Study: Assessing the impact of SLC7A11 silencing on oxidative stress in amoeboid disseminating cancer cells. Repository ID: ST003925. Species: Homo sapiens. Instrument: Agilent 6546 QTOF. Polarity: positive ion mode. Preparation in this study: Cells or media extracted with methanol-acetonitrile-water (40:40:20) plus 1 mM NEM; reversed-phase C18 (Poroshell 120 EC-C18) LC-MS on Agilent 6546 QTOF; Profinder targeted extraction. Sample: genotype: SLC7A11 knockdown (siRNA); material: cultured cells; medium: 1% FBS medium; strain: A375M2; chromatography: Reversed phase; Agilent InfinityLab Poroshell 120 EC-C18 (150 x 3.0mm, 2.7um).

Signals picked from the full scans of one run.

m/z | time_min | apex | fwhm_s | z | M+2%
866.323 | 8.20 | 1.6e4 | 9 | 1 | -
1297.894 | 8.20 | 1.6e4 | 6 | 1 | -
1513.458 | 8.20 | 1.6e4 | 6 | 2 | -
142.031 | 8.20 | 1.5e4 | 17 | - | -
433.460 | 8.20 | 1.1e4 | 17 | - | -
114.000 | 8.20 | 9.5e3 | 17 | - | -
1515.460 | 8.20 | 9.2e3 | 11 | - | -
433.531 | 8.20 | 8.4e3 | 16 | 3 | -
129.995 | 8.20 | 8.4e3 | 15 | - | -
1320.373 | 8.20 | 8.4e3 | 17 | 1 | -
107.059 | 8.20 | 8.0e3 | 17 | - | -
112.021 | 8.20 | 7.6e3 | 16 | - | -
433.570 | 8.20 | 7.5e3 | 12 | 3 | -
1601.439 | 8.20 | 7.1e3 | 7 | 2 | -
187.053 | 8.20 | 7.0e3 | 16 | - | -
1308.878 | 8.20 | 6.9e3 | 14 | 1 | -
433.822 | 8.20 | 6.6e3 | 14 | - | -
1532.926 | 8.20 | 6.5e3 | 10 | 1 | -
433.748 | 8.20 | 6.1e3 | 9 | - | -
257.075 | 8.20 | 6.0e3 | 16 | - | -
433.635 | 8.20 | 5.8e3 | 16 | - | -
433.689 | 8.20 | 5.6e3 | 15 | - | -
1316.358 | 8.20 | 5.4e3 | 10 | 2 | -
114.036 | 8.20 | 5.3e3 | 14 | - | -
1473.356 | 8.22 | 2.2e4 | 17 | 1 | 43
340.094 | 8.22 | 1.8e4 | 16 | 1 | -
230.047 | 8.22 | 1.8e4 | 17 | - | -
258.089 | 8.22 | 1.8e4 | 17 | 1 | -
433.433 | 8.22 | 1.2e4 | 17 | 3 | -
1308.892 | 8.22 | 9.3e3 | 6 | 1 | -
181.060 | 8.22 | 8.8e3 | 18 | - | -
185.037 | 8.22 | 8.7e3 | 17 | - | -
433.583 | 8.22 | 7.5e3 | 15 | 3 | -
433.535 | 8.22 | 7.3e3 | 16 | - | -
1300.414 | 8.22 | 6.6e3 | 13 | - | -
1524.950 | 8.22 | 6.3e3 | 8 | 1 | -
433.742 | 8.22 | 6.2e3 | 14 | - | -
188.036 | 8.22 | 6.1e3 | 15 | - | -
433.810 | 8.22 | 5.6e3 | 16 | - | -
433.900 | 8.22 | 5.4e3 | 12 | - | -
433.788 | 8.22 | 5.3e3 | 14 | - | -
185.044 | 8.22 | 5.2e3 | 18 | - | -
140.015 | 8.22 | 5.2e3 | 15 | - | -
313.083 | 8.24 | 2.3e4 | 17 | - | -
1385.875 | 8.24 | 1.3e4 | 15 | 2 | -
433.507 | 8.24 | 7.6e3 | 16 | 3 | -
231.042 | 8.24 | 7.2e3 | 17 | - | -
229.063 | 8.24 | 6.0e3 | 16 | - | -
136.038 | 8.24 | 6.0e3 | 16 | - | -
441.330 | 8.25 | 1.2e4 | 6 | - | -
438.091 | 8.25 | 9.9e3 | 21 | - | -
1319.390 | 8.25 | 7.9e3 | 11 | - | -
621.325 | 8.25 | 7.4e3 | 6 | - | -
993.106 | 8.25 | 6.3e3 | 8 | - | -
709.796 | 8.27 | 2.1e4 | 6 | - | -
827.926 | 8.27 | 2.0e4 | 6 | 2 | -
472.088 | 8.27 | 1.7e4 | 20 | - | -
530.188 | 8.27 | 1.5e4 | 9 | - | -
709.653 | 8.27 | 1.5e4 | 6 | - | -
828.259 | 8.27 | 1.3e4 | 7 | - | -
259.073 | 8.27 | 1.3e4 | 17 | - | -
710.081 | 8.27 | 1.2e4 | 7 | - | -
827.758 | 8.27 | 1.2e4 | 7 | 3 | -
1495.333 | 8.27 | 1.1e4 | 17 | 1 | 33
710.223 | 8.27 | 9.6e3 | 6 | - | -
326.076 | 8.27 | 9.1e3 | 19 | - | -
993.306 | 8.27 | 8.2e3 | 8 | - | -
709.510 | 8.27 | 7.9e3 | 6 | - | -
993.500 | 8.27 | 6.6e3 | 5 | - | -
993.715 | 8.27 | 6.1e3 | 6 | - | -
398.097 | 8.27 | 6.0e3 | 18 | - | -
1081.174 | 8.27 | 5.8e3 | 18 | - | -
565.178 | 8.27 | 5.6e3 | 13 | - | -
433.590 | 8.27 | 5.5e3 | 7 | - | -
418.117 | 8.27 | 5.2e3 | 13 | - | -
369.211 | 8.29 | 2.0e4 | 8 | 1 | -
709.939 | 8.29 | 1.8e4 | 6 | - | -
197.988 | 8.29 | 1.5e4 | 11 | - | -
1511.302 | 8.29 | 1.3e4 | 17 | 1 | 40
233.057 | 8.29 | 1.1e4 | 17 | - | -
1336.342 | 8.29 | 9.9e3 | 17 | - | -
183.057 | 8.29 | 7.8e3 | 10 | - | -
993.513 | 8.29 | 7.8e3 | 6 | - | -
364.115 | 8.29 | 7.6e3 | 12 | - | -
1385.376 | 8.29 | 7.5e3 | 7 | - | -
477.161 | 8.29 | 7.3e3 | 8 | - | -
827.592 | 8.29 | 7.0e3 | 5 | - | -
433.643 | 8.29 | 6.5e3 | 14 | 3 | -
434.061 | 8.29 | 5.6e3 | 17 | - | -
433.666 | 8.29 | 5.4e3 | 16 | - | -
433.874 | 8.29 | 5.2e3 | 14 | - | -
909.233 | 8.30 | 9.0e3 | 9 | - | -
993.319 | 8.30 | 7.2e3 | 7 | - | -
1064.209 | 8.32 | 1.2e4 | 9 | - | -
458.119 | 8.32 | 1.0e4 | 20 | - | -
631.084 | 8.32 | 9.7e3 | 11 | 1 | 30
473.087 | 8.32 | 9.4e3 | 19 | - | -
1217.189 | 8.32 | 7.8e3 | 9 | 1 | -
536.269 | 8.32 | 7.2e3 | 4 | - | -
162.021 | 8.32 | 6.2e3 | 19 | - | -
102.054 | 8.32 | 6.0e3 | 21 | - | -
1117.121 | 8.32 | 5.8e3 | 7 | - | -
562.177 | 8.32 | 5.7e3 | 17 | - | -
823.008 | 8.34 | 1.8e4 | 8 | 1 | -
631.070 | 8.34 | 1.7e4 | 9 | 1 | 18
684.993 | 8.34 | 1.0e4 | 6 | - | -
1101.151 | 8.34 | 1.0e4 | 8 | - | -
141.101 | 8.34 | 7.3e3 | 6 | - | -
116.070 | 8.34 | 6.6e3 | 11 | - | -
263.099 | 8.34 | 6.5e3 | 7 | - | -
922.004 | 8.34 | 6.2e3 | 13 | - | -
925.188 | 8.34 | 5.8e3 | 8 | - | -
1277.115 | 8.34 | 5.6e3 | 8 | - | -
477.099 | 8.35 | 1.9e4 | 8 | 1 | -
653.061 | 8.35 | 1.6e4 | 5 | 1 | -
669.026 | 8.35 | 1.5e4 | 6 | 1 | -
844.989 | 8.35 | 9.6e3 | 7 | 1 | -
860.955 | 8.35 | 7.9e3 | 7 | - | -
209.091 | 8.35 | 7.8e3 | 22 | - | -
807.040 | 8.35 | 7.6e3 | 9 | - | -
866.970 | 8.35 | 6.4e3 | 5 | - | -
829.018 | 8.35 | 6.4e3 | 5 | - | -
675.038 | 8.35 | 6.0e3 | 4 | - | -
828.099 | 8.35 | 5.3e3 | 5 | - | -
499.081 | 8.37 | 5.4e3 | 5 | - | -
258.168 | 8.37 | 5.4e3 | 5 | - | -
230.889 | 8.37 | 5.3e3 | 19 | - | -
691.008 | 8.37 | 5.2e3 | 6 | - | -
136.069 | 8.39 | 5.6e3 | 6 | - | -
298.095 | 8.40 | 2.3e4 | 6 | 1 | -
604.789 | 8.40 | 8.0e3 | 17 | - | -
123.116 | 8.40 | 7.7e3 | 6 | - | -
126.935 | 8.40 | 7.0e3 | 17 | - | -
585.371 | 8.40 | 6.2e3 | 6 | 1 | -
235.118 | 8.40 | 5.2e3 | 11 | - | -
198.939 | 8.42 | 2.3e4 | 18 | - | -
180.929 | 8.42 | 1.9e4 | 19 | - | -
214.926 | 8.42 | 1.6e4 | 14 | - | -
218.888 | 8.42 | 1.1e4 | 56 | - | -
102.090 | 8.42 | 8.2e3 | 8 | - | -
302.890 | 8.42 | 8.2e3 | 21 | - | -
321.150 | 8.42 | 7.8e3 | 10 | - | -
295.138 | 8.42 | 5.2e3 | 11 | - | -
298.869 | 8.44 | 1.6e4 | 17 | - | -
295.092 | 8.44 | 1.0e4 | 6 | - | -
158.968 | 8.44 | 9.1e3 | 19 | - | -
174.083 | 8.44 | 6.9e3 | 11 | - | -
173.089 | 8.44 | 6.2e3 | 11 | - | -
396.885 | 8.44 | 6.2e3 | 15 | - | -
727.944 | 8.44 | 5.5e3 | 4 | - | -
727.660 | 8.44 | 5.4e3 | 6 | - | -
374.903 | 8.45 | 1.3e4 | 19 | - | -
376.892 | 8.45 | 1.1e4 | 20 | - | -
993.301 | 8.45 | 8.7e3 | 9 | - | -
848.768 | 8.45 | 6.6e3 | 7 | - | -
218.910 | 8.45 | 6.2e3 | 19 | - | -
857.753 | 8.45 | 6.0e3 | 7 | - | -
118.946 | 8.45 | 5.5e3 | 18 | - | -
710.361 | 8.47 | 1.7e4 | 6 | - | -
993.700 | 8.47 | 1.6e4 | 6 | - | -
993.499 | 8.47 | 1.5e4 | 6 | - | -
827.749 | 8.47 | 1.5e4 | 5 | 1 | -
993.900 | 8.47 | 1.3e4 | 6 | - | -
828.749 | 8.47 | 1.0e4 | 7 | - | -
621.314 | 8.47 | 8.0e3 | 5 | - | -
102.942 | 8.47 | 7.8e3 | 19 | - | -
857.239 | 8.47 | 7.6e3 | 5 | 3 | -
994.097 | 8.47 | 6.8e3 | 6 | - | -
491.177 | 8.47 | 6.5e3 | 9 | - | -
621.191 | 8.47 | 6.4e3 | 6 | - | -
834.408 | 8.47 | 5.8e3 | 6 | 3 | -
396.897 | 8.47 | 5.7e3 | 15 | - | -
993.295 | 8.49 | 1.5e4 | 6 | 1 | -
710.506 | 8.49 | 1.1e4 | 6 | - | -
857.411 | 8.49 | 1.1e4 | 6 | 3 | -
306.189 | 8.49 | 1.0e4 | 8 | - | -
709.645 | 8.49 | 9.8e3 | 8 | 1 | -
397.217 | 8.49 | 8.4e3 | 7 | - | -
362.757 | 8.49 | 7.4e3 | 8 | 2 | -
278.905 | 8.49 | 6.7e3 | 18 | - | -
1028.683 | 8.49 | 6.1e3 | 6 | - | -
715.499 | 8.49 | 5.8e3 | 5 | - | -
621.442 | 8.49 | 5.5e3 | 6 | - | -
709.787 | 8.50 | 2.4e4 | 7 | - | -
275.108 | 8.50 | 1.4e4 | 6 | - | -
218.938 | 8.50 | 1.3e4 | 22 | - | -
715.353 | 8.50 | 5.7e3 | 11 | - | -
834.571 | 8.50 | 5.5e3 | 7 | - | -
994.107 | 8.50 | 5.4e3 | 6 | - | -
100.963 | 8.50 | 5.4e3 | 17 | - | -
144.101 | 8.52 | 1.9e4 | 11 | 1 | -
117.930 | 8.52 | 1.2e4 | 17 | - | -
109.942 | 8.52 | 8.9e3 | 18 | - | -
255.096 | 8.52 | 7.6e3 | 17 | - | -
233.890 | 8.52 | 5.5e3 | 6 | - | -
249.156 | 8.54 | 1.9e4 | 5 | - | -
140.949 | 8.54 | 1.4e4 | 21 | - | -
372.869 | 8.54 | 9.3e3 | 18 | - | -
282.891 | 8.54 | 6.9e3 | 17 | - | -
233.167 | 8.54 | 6.4e3 | 9 | - | -
